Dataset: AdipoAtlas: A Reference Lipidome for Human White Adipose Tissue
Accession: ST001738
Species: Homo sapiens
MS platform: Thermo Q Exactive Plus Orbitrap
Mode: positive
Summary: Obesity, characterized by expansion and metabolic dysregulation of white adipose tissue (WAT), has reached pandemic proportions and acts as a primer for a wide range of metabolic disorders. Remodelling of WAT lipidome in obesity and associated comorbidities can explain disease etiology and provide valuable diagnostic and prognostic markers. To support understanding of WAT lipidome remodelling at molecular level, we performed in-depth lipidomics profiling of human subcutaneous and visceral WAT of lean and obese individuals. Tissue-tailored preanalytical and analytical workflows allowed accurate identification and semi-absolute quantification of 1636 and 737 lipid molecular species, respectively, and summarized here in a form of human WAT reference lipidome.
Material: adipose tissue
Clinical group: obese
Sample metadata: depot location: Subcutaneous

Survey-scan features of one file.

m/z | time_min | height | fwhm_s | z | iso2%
102.128 | 53.00 | 1.9e8 | 4 | - | -
102.128 | 53.05 | 1.9e8 | 4 | 1 | -
102.128 | 53.07 | 1.8e8 | 4 | - | -
102.128 | 53.12 | 1.9e8 | 7 | 1 | -
102.128 | 53.19 | 1.9e8 | 5 | 1 | -
102.128 | 53.27 | 1.9e8 | 3 | 1 | -
102.128 | 53.31 | 1.9e8 | 2 | - | -
102.128 | 53.34 | 1.9e8 | 7 | 1 | -
102.128 | 53.36 | 1.8e8 | 2 | 1 | -
102.128 | 53.38 | 2.0e8 | 3 | 1 | -
102.128 | 53.50 | 1.9e8 | 7 | - | -
102.128 | 53.54 | 1.8e8 | 3 | 1 | -
102.128 | 53.56 | 1.9e8 | 3 | 1 | -
102.128 | 53.61 | 1.9e8 | 5 | 1 | -
102.128 | 53.74 | 1.9e8 | 2 | 1 | -
102.128 | 53.77 | 1.9e8 | 3 | 1 | -
102.128 | 53.84 | 1.9e8 | 2 | 1 | -
102.128 | 53.90 | 1.9e8 | 4 | - | -
102.128 | 53.95 | 1.9e8 | 4 | 1 | -
102.128 | 53.99 | 1.8e8 | 2 | - | -
